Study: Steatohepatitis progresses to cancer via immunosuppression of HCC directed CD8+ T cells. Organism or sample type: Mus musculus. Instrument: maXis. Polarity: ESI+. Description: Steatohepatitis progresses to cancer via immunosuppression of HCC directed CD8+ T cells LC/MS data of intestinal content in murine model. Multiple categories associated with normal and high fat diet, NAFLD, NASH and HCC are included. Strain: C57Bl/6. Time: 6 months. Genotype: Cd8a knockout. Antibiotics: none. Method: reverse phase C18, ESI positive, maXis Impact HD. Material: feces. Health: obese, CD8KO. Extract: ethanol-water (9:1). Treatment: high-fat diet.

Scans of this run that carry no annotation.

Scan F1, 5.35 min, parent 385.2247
111.046 [37%]
113.060 [51%]
125.095 [36%]
139.111 [39%]
151.112 [51%]
217.143 [100%]
218.151 [40%]
227.133 [55%]
231.176 [44%]
249.187 [50%]
251.168 [36%]
279.231 [43%]
339.178 [78%]
353.244 [40%]
365.244 [36%]
369.243 [36%]
383.217 [41%]
383.279 [49%]

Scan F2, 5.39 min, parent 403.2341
147.119 [44%]
161.134 [50%]
173.099 [55%]
181.125 [61%]
191.108 [86%]
209.125 [44%]
227.132 [100%]
245.138 [54%]
255.162 [90%]
303.235 [43%]
339.182 [75%]
353.249 [56%]
367.217 [54%]
371.255 [50%]
385.231 [71%]
387.257 [89%]
388.255 [41%]
401.207 [44%]

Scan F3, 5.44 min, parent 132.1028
86.096 [100%]
132.103 [91%]

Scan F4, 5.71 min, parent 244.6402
95.087 [6%]
119.088 [5%]
135.120 [4%]
161.095 [5%]
165.095 [4%]
170.076 [7%]
177.049 [4%]
179.084 [7%]
186.087 [4%]
198.111 [7%]
215.120 [10%]
224.126 [56%]
225.134 [6%]
227.152 [5%]
232.131 [4%]
233.134 [52%]
234.137 [4%]
242.138 [100%]

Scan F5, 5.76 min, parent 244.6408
81.069 [17%]
140.050 [6%]
151.061 [7%]
159.122 [5%]
165.162 [5%]
173.137 [6%]
178.088 [6%]
183.088 [6%]
186.088 [6%]
187.100 [6%]
206.117 [11%]
214.113 [6%]
224.125 [61%]
233.132 [69%]
233.758 [6%]
235.083 [6%]
235.112 [6%]
242.137 [100%]

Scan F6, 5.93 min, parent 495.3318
95.083 [38%]
99.080 [39%]
145.100 [51%]
149.136 [34%]
161.098 [39%]
221.156 [80%]
239.163 [38%]
277.218 [39%]
459.313 [39%]
475.316 [41%]
476.216 [33%]
477.322 [88%]
479.338 [38%]
492.289 [35%]
493.219 [36%]
493.276 [71%]
493.316 [72%]
495.326 [100%]

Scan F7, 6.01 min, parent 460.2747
95.085 [11%]
146.028 [44%]
161.136 [14%]
221.160 [11%]
228.108 [17%]
237.150 [16%]
244.148 [20%]
277.215 [14%]
285.183 [11%]
321.241 [14%]
357.282 [11%]
379.248 [11%]
381.263 [16%]
423.262 [10%]
442.269 [19%]
458.257 [46%]
458.322 [23%]
460.271 [100%]

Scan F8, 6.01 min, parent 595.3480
121.103 [5%]
180.104 [100%]
181.107 [11%]
275.201 [5%]
279.233 [8%]
303.172 [47%]
304.175 [11%]
305.186 [15%]
345.184 [6%]
470.269 [9%]
575.318 [4%]
576.356 [5%]
577.341 [5%]
592.345 [8%]
592.387 [8%]
593.336 [22%]
593.406 [7%]
595.347 [27%]

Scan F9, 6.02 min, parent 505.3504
99.080 [23%]
105.070 [18%]
147.086 [18%]
147.118 [19%]
157.102 [18%]
219.141 [23%]
221.154 [23%]
303.227 [18%]
313.220 [18%]
355.262 [22%]
373.275 [20%]
469.339 [19%]
487.280 [20%]
487.338 [27%]
503.263 [20%]
503.310 [26%]
503.333 [25%]
505.348 [100%]

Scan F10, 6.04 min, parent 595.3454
119.086 [9%]
180.102 [100%]
181.107 [8%]
239.163 [7%]
285.131 [7%]
303.172 [38%]
305.187 [22%]
343.168 [7%]
443.271 [7%]
477.291 [7%]
575.380 [7%]
576.348 [7%]
576.393 [7%]
577.344 [7%]
592.380 [16%]
593.321 [28%]
593.412 [9%]
595.350 [43%]

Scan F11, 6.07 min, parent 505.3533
97.063 [16%]
131.088 [16%]
133.104 [16%]
135.083 [18%]
169.101 [19%]
239.170 [19%]
247.150 [19%]
265.175 [16%]
279.231 [17%]
375.251 [25%]
471.346 [22%]
487.340 [21%]
488.347 [17%]
502.339 [19%]
503.278 [21%]
503.309 [24%]
503.359 [26%]
505.354 [100%]

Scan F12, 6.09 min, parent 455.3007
95.085 [10%]
121.101 [10%]
133.102 [11%]
143.086 [8%]
146.029 [8%]
147.078 [10%]
177.131 [11%]
182.105 [7%]
221.151 [9%]
253.192 [7%]
277.219 [13%]
419.279 [8%]
421.257 [8%]
453.191 [13%]
453.251 [12%]
453.284 [15%]
453.306 [15%]
455.301 [100%]

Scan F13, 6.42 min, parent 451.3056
95.086 [25%]
133.101 [27%]
135.120 [34%]
175.152 [26%]
223.168 [30%]
249.192 [28%]
319.193 [32%]
355.267 [30%]
413.269 [93%]
413.311 [26%]
416.292 [24%]
417.302 [35%]
431.319 [27%]
433.291 [41%]
435.312 [25%]
448.335 [33%]
449.294 [82%]
451.306 [100%]

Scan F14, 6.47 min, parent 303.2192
95.085 [25%]
97.066 [21%]
113.059 [24%]
121.101 [36%]
133.100 [30%]
135.117 [27%]
147.119 [98%]
175.113 [39%]
175.149 [17%]
193.122 [100%]
194.122 [29%]
239.167 [70%]
257.160 [15%]
269.153 [17%]
285.205 [42%]
286.221 [16%]
287.203 [31%]
301.216 [42%]

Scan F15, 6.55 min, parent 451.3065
93.066 [43%]
145.102 [39%]
161.133 [38%]
173.133 [51%]
223.166 [52%]
239.169 [67%]
251.205 [40%]
255.177 [39%]
338.259 [45%]
383.302 [43%]
395.302 [37%]
415.280 [44%]
417.299 [61%]
433.300 [58%]
447.248 [40%]
449.294 [100%]
449.330 [51%]
451.310 [97%]

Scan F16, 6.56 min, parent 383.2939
81.070 [5%]
121.103 [6%]
131.087 [7%]
133.102 [7%]
135.116 [6%]
147.118 [6%]
149.136 [6%]
159.118 [8%]
161.131 [6%]
175.148 [8%]
185.132 [6%]
199.148 [10%]
213.040 [11%]
213.166 [8%]
329.250 [8%]
337.256 [10%]
381.249 [8%]
383.292 [100%]

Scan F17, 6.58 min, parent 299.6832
105.071 [17%]
121.099 [12%]
135.080 [13%]
197.106 [11%]
215.123 [20%]
227.260 [12%]
229.135 [13%]
238.144 [34%]
239.149 [12%]
247.151 [43%]
256.153 [87%]
265.160 [79%]
268.164 [22%]
274.165 [12%]
280.237 [22%]
280.268 [100%]
281.268 [29%]
282.273 [11%]

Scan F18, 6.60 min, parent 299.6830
81.070 [14%]
129.056 [10%]
147.118 [16%]
213.167 [10%]
220.134 [11%]
224.124 [13%]
233.133 [13%]
238.142 [12%]
247.157 [14%]
249.104 [10%]
256.125 [11%]
256.152 [68%]
265.159 [36%]
268.161 [9%]
274.163 [9%]
280.267 [100%]
281.161 [10%]
281.269 [32%]

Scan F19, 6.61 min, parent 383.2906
102.091 [10%]
133.099 [13%]
151.148 [12%]
161.135 [16%]
173.135 [16%]
201.167 [12%]
221.152 [10%]
227.181 [10%]
235.172 [17%]
279.198 [10%]
329.246 [10%]
337.255 [11%]
345.252 [13%]
346.246 [11%]
363.248 [12%]
366.236 [9%]
367.309 [14%]
383.285 [100%]

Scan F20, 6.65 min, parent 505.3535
81.070 [14%]
159.118 [14%]
171.116 [14%]
223.172 [12%]
247.175 [12%]
249.184 [22%]
304.201 [13%]
353.247 [11%]
375.254 [12%]
379.271 [11%]
381.227 [18%]
445.203 [11%]
471.351 [16%]
487.339 [25%]
489.355 [16%]
502.325 [20%]
503.343 [45%]
505.353 [100%]

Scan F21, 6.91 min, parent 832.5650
268.266 [4%]
299.259 [100%]
300.263 [19%]
301.265 [4%]
357.281 [21%]
358.281 [12%]
359.289 [3%]
422.268 [5%]
437.192 [6%]
440.278 [88%]
441.282 [20%]
442.278 [3%]

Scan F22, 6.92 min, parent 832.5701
299.260 [60%]
300.265 [16%]
357.282 [19%]
358.284 [9%]
359.291 [3%]
375.289 [5%]
383.294 [4%]
419.316 [4%]
422.268 [6%]
440.278 [100%]
441.283 [22%]
442.281 [4%]

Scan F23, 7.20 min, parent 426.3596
81.067 [9%]
93.070 [6%]
101.061 [6%]
107.085 [7%]
149.097 [6%]
149.135 [6%]
173.129 [6%]
175.153 [10%]
179.178 [6%]
193.126 [8%]
264.241 [8%]
305.251 [8%]
307.263 [14%]
371.252 [10%]
373.272 [8%]
391.286 [13%]
409.290 [7%]
426.358 [100%]

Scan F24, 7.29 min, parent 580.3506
81.067 [17%]
149.096 [16%]
173.135 [20%]
175.116 [18%]
175.150 [16%]
276.134 [20%]
277.215 [21%]
364.210 [19%]
365.211 [17%]
559.374 [16%]
561.353 [20%]
561.414 [29%]
564.358 [16%]
577.329 [29%]
577.407 [28%]
578.336 [34%]
578.406 [24%]
580.344 [100%]

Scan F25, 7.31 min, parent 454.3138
81.070 [5%]
84.080 [3%]
95.085 [6%]
147.119 [3%]
148.061 [5%]
151.151 [3%]
173.137 [4%]
191.143 [3%]
305.218 [3%]
307.264 [13%]
308.269 [6%]
313.275 [100%]
314.281 [14%]
319.226 [4%]
417.303 [5%]
418.293 [4%]
435.293 [4%]

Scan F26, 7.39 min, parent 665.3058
135.116 [4%]
155.011 [21%]
211.036 [4%]
213.126 [6%]
234.977 [5%]
245.126 [5%]
247.062 [7%]
291.005 [4%]
339.291 [100%]
340.297 [19%]
341.305 [4%]
360.194 [6%]
462.320 [6%]
647.294 [12%]
662.372 [7%]
662.452 [8%]
663.457 [11%]
665.306 [10%]

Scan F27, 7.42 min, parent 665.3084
95.084 [5%]
133.103 [5%]
155.012 [20%]
171.099 [5%]
211.036 [6%]
229.046 [5%]
247.058 [7%]
265.247 [4%]
307.269 [5%]
309.015 [9%]
339.293 [100%]
340.298 [20%]
645.444 [6%]
647.290 [12%]
662.389 [8%]
662.447 [9%]
663.434 [15%]
665.306 [24%]

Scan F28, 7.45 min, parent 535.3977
93.070 [36%]
157.104 [36%]
165.093 [36%]
197.132 [39%]
221.156 [41%]
223.169 [55%]
235.170 [44%]
249.187 [53%]
295.228 [39%]
405.303 [39%]
515.371 [67%]
517.312 [35%]
517.395 [64%]
519.321 [37%]
519.402 [38%]
532.381 [44%]
533.312 [94%]
533.388 [100%]

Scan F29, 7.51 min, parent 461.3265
81.069 [24%]
99.080 [20%]
134.106 [21%]
137.049 [26%]
145.105 [19%]
169.104 [18%]
179.146 [17%]
205.163 [20%]
223.164 [23%]
290.283 [43%]
299.264 [21%]
331.259 [25%]
347.227 [32%]
425.302 [18%]
443.315 [37%]
445.348 [23%]
459.305 [25%]
461.321 [100%]

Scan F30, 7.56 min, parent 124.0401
123.058 [9%]
123.091 [3%]
124.041 [100%]
124.086 [11%]

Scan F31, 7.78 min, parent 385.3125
85.027 [74%]
95.085 [46%]
107.085 [38%]
125.095 [42%]
133.102 [53%]
134.107 [45%]
149.134 [55%]
161.133 [100%]
187.151 [64%]
209.156 [50%]
215.181 [56%]
327.260 [86%]
335.328 [45%]
366.348 [45%]
369.317 [65%]
383.220 [51%]
383.272 [48%]
383.329 [74%]

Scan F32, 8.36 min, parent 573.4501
99.080 [13%]
135.081 [7%]
161.135 [6%]
184.077 [6%]
275.200 [10%]
277.221 [8%]
279.241 [7%]
387.333 [7%]
517.388 [8%]
535.394 [8%]
553.414 [11%]
555.366 [8%]
555.442 [18%]
557.459 [7%]
562.241 [8%]
571.367 [18%]
571.440 [13%]
573.451 [100%]

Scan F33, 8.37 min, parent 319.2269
79.050 [6%]
93.078 [5%]
95.086 [5%]
114.027 [5%]
135.089 [4%]
160.062 [4%]
176.140 [10%]
190.161 [4%]
229.194 [4%]
257.138 [5%]
275.195 [4%]
287.191 [4%]
289.690 [7%]
296.165 [4%]
303.186 [5%]
305.689 [10%]
317.208 [4%]
319.224 [100%]

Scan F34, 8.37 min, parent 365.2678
90.118 [5%]
99.073 [5%]
123.115 [4%]
139.114 [4%]
159.115 [6%]
163.126 [4%]
179.106 [4%]
191.998 [4%]
204.099 [4%]
305.241 [5%]
319.222 [6%]
319.265 [5%]
345.325 [6%]
347.252 [8%]
347.343 [5%]
363.251 [79%]
363.331 [8%]
365.267 [100%]

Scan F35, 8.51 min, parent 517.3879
126.025 [25%]
135.115 [27%]
167.106 [32%]
221.155 [43%]
319.242 [20%]
331.259 [21%]
333.277 [18%]
462.268 [39%]
479.350 [19%]
480.279 [39%]
499.372 [39%]
501.323 [20%]
501.396 [21%]
514.394 [26%]
515.298 [23%]
515.335 [45%]
515.366 [37%]
517.388 [100%]

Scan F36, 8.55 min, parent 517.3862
121.102 [54%]
131.089 [46%]
133.102 [47%]
143.072 [63%]
147.118 [63%]
175.116 [46%]
185.133 [42%]
249.187 [70%]
277.217 [64%]
345.254 [38%]
403.285 [59%]
462.264 [77%]
480.278 [97%]
481.279 [68%]
483.388 [51%]
499.383 [100%]
514.384 [41%]
515.367 [87%]

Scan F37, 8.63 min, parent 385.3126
107.089 [8%]
121.100 [8%]
125.130 [9%]
131.087 [10%]
133.110 [7%]
135.118 [11%]
147.118 [21%]
159.116 [8%]
175.149 [18%]
187.150 [12%]
203.149 [9%]
213.171 [8%]
223.166 [8%]
275.208 [11%]
339.281 [10%]
339.334 [8%]
383.745 [9%]
385.311 [100%]

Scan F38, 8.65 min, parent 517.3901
95.085 [13%]
135.117 [11%]
151.115 [18%]
175.152 [14%]
185.138 [12%]
223.169 [12%]
342.314 [24%]
387.332 [14%]
403.286 [11%]
427.304 [11%]
462.270 [12%]
480.281 [33%]
499.380 [22%]
514.325 [12%]
514.414 [22%]
515.342 [32%]
515.374 [29%]
517.384 [100%]

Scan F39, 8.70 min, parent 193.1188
93.069 [39%]
107.052 [66%]
123.113 [27%]
135.024 [48%]
135.049 [82%]
136.047 [26%]
149.014 [61%]
167.028 [68%]
177.069 [35%]
193.122 [100%]

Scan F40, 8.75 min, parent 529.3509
83.085 [8%]
95.084 [7%]
121.100 [6%]
125.063 [9%]
133.104 [7%]
275.202 [7%]
307.292 [6%]
333.277 [6%]
341.309 [8%]
491.339 [7%]
493.386 [5%]
508.375 [5%]
510.335 [6%]
514.379 [7%]
526.364 [8%]
527.334 [43%]
527.399 [16%]
529.352 [100%]

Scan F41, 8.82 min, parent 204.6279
82.979 [5%]
84.996 [6%]
100.990 [5%]
107.087 [7%]
121.100 [6%]
123.121 [8%]
131.001 [34%]
132.006 [14%]
135.120 [5%]
136.126 [6%]
149.014 [48%]
151.144 [6%]
153.067 [8%]
167.024 [19%]
184.115 [9%]
192.997 [9%]
193.117 [100%]
194.120 [19%]

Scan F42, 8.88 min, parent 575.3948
131.088 [3%]
217.195 [4%]
223.172 [5%]
225.173 [4%]
249.186 [3%]
277.205 [4%]
539.447 [3%]
555.443 [7%]
557.385 [6%]
557.453 [6%]
559.381 [4%]
572.359 [5%]
572.420 [3%]
572.455 [7%]
573.311 [3%]
573.378 [37%]
573.457 [15%]
575.392 [100%]

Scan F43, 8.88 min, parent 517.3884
126.021 [16%]
133.100 [17%]
161.136 [20%]
279.237 [16%]
341.311 [21%]
369.293 [17%]
387.322 [21%]
403.295 [22%]
462.272 [21%]
480.281 [31%]
481.294 [17%]
497.361 [16%]
499.374 [18%]
500.379 [16%]
501.393 [24%]
514.359 [41%]
515.328 [68%]
517.383 [100%]

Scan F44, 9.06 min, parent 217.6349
81.068 [26%]
84.088 [7%]
95.088 [16%]
109.103 [12%]
112.082 [8%]
125.055 [8%]
131.004 [26%]
149.015 [43%]
150.016 [16%]
166.988 [7%]
167.023 [38%]
195.085 [9%]
195.131 [6%]
197.085 [12%]
197.121 [31%]
204.129 [13%]
206.126 [100%]
215.131 [11%]

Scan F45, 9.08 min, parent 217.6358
82.072 [8%]
119.014 [8%]
121.105 [9%]
127.111 [12%]
131.003 [39%]
132.063 [8%]
147.116 [8%]
149.014 [54%]
150.011 [11%]
161.128 [8%]
167.027 [14%]
183.116 [10%]
197.122 [55%]
199.118 [10%]
203.063 [11%]
204.129 [8%]
206.126 [100%]
210.236 [9%]

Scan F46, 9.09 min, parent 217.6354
81.067 [20%]
95.087 [20%]
107.083 [9%]
112.992 [9%]
131.002 [87%]
137.107 [12%]
148.980 [10%]
149.013 [97%]
161.065 [9%]
167.026 [58%]
175.149 [13%]
189.977 [10%]
192.121 [9%]
195.127 [9%]
197.120 [54%]
206.127 [100%]
215.095 [9%]
215.134 [9%]

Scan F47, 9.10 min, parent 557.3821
93.073 [3%]
133.101 [3%]
143.073 [4%]
147.119 [3%]
149.135 [4%]
161.133 [3%]
185.134 [3%]
374.260 [3%]
383.252 [4%]
384.751 [3%]
519.405 [6%]
536.396 [3%]
537.403 [3%]
538.348 [3%]
554.370 [3%]
555.374 [21%]
555.441 [6%]
557.381 [100%]

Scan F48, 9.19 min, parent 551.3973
131.002 [4%]
149.012 [5%]
197.121 [6%]
206.128 [6%]
243.143 [5%]
319.198 [7%]
337.207 [26%]
338.210 [4%]
355.216 [3%]
374.260 [100%]
374.763 [48%]
375.265 [6%]
535.398 [3%]
548.361 [3%]
549.350 [6%]
549.380 [5%]
551.399 [13%]

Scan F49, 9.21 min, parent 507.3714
123.117 [6%]
135.118 [4%]
142.028 [100%]
147.119 [10%]
161.135 [9%]
175.149 [4%]
223.166 [4%]
369.353 [47%]
370.354 [12%]
374.259 [4%]
504.336 [6%]
505.353 [12%]
507.364 [7%]

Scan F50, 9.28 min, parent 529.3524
99.079 [2%]
121.105 [2%]
133.104 [3%]
149.098 [2%]
159.116 [4%]
164.014 [2%]
165.057 [2%]
173.134 [4%]
225.181 [3%]
235.134 [2%]
279.234 [2%]
354.221 [2%]
355.321 [3%]
491.377 [6%]
492.373 [3%]
527.277 [4%]
527.338 [15%]
529.352 [100%]

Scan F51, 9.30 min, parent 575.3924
95.085 [4%]
125.097 [4%]
137.099 [3%]
167.106 [3%]
277.216 [7%]
399.267 [5%]
461.333 [3%]
532.355 [4%]
555.371 [5%]
555.447 [7%]
557.386 [6%]
557.452 [7%]
572.367 [8%]
572.433 [3%]
572.481 [5%]
573.375 [58%]
573.449 [30%]
575.391 [100%]

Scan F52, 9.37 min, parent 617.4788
99.079 [9%]
123.116 [5%]
131.089 [5%]
133.106 [7%]
159.118 [7%]
163.114 [8%]
263.205 [7%]
277.218 [6%]
279.232 [12%]
305.247 [5%]
399.327 [6%]
599.482 [5%]
601.480 [12%]
614.424 [6%]
614.504 [5%]
615.397 [27%]
615.456 [21%]
617.479 [100%]

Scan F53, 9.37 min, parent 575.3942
133.100 [4%]
145.101 [4%]
161.101 [4%]
163.114 [5%]
164.011 [4%]
193.127 [4%]
201.166 [6%]
222.128 [4%]
277.224 [5%]
459.347 [6%]
555.350 [4%]
555.438 [9%]
557.380 [6%]
558.478 [4%]
572.380 [8%]
573.380 [60%]
573.449 [28%]
575.392 [100%]

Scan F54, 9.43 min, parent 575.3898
119.085 [4%]
147.117 [4%]
149.098 [4%]
215.178 [4%]
277.217 [7%]
305.256 [4%]
555.436 [8%]
556.441 [5%]
557.382 [6%]
557.453 [6%]
558.383 [4%]
558.458 [4%]
572.367 [12%]
572.440 [7%]
573.255 [4%]
573.375 [75%]
573.448 [37%]
575.391 [100%]

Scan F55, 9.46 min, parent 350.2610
81.072 [6%]
95.089 [10%]
106.065 [7%]
112.028 [18%]
121.034 [7%]
131.001 [11%]
149.014 [8%]
223.054 [21%]
231.146 [15%]
238.150 [5%]
313.203 [6%]
313.276 [8%]
316.225 [6%]
331.219 [15%]
335.307 [6%]
348.263 [12%]
348.299 [5%]
350.261 [100%]

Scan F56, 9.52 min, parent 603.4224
99.080 [2%]
106.065 [2%]
135.117 [2%]
140.067 [2%]
277.218 [3%]
377.304 [2%]
437.332 [2%]
489.376 [2%]
583.405 [2%]
583.471 [3%]
584.400 [2%]
585.415 [2%]
587.432 [2%]
600.405 [5%]
600.471 [4%]
601.409 [47%]
601.483 [15%]
603.423 [100%]

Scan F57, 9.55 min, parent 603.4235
133.102 [2%]
149.096 [2%]
263.169 [2%]
277.221 [2%]
279.232 [2%]
333.283 [2%]
489.381 [2%]
569.419 [2%]
583.473 [3%]
584.478 [2%]
585.334 [2%]
585.412 [2%]
587.468 [2%]
600.393 [7%]
600.458 [3%]
601.407 [37%]
601.486 [18%]
603.422 [100%]

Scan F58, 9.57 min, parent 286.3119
85.104 [7%]
166.099 [6%]
189.168 [6%]
225.140 [4%]
227.100 [3%]
257.258 [5%]
267.161 [7%]
269.298 [4%]
279.243 [5%]
284.244 [6%]
284.290 [5%]
286.313 [100%]

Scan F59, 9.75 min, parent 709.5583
184.076 [7%]
349.273 [5%]
353.269 [100%]
354.272 [19%]
363.269 [6%]
376.274 [3%]
379.284 [69%]
380.287 [20%]
541.918 [3%]
706.431 [4%]
706.487 [5%]
706.535 [4%]
706.582 [3%]
707.471 [7%]

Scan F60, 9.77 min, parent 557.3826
95.085 [2%]
112.029 [3%]
235.133 [4%]
244.151 [6%]
279.233 [3%]
336.230 [5%]
339.217 [5%]
376.275 [24%]
376.774 [10%]
377.282 [5%]
501.391 [2%]
519.401 [2%]
554.356 [2%]
554.426 [4%]
554.920 [2%]
555.367 [20%]
555.443 [6%]
557.382 [100%]
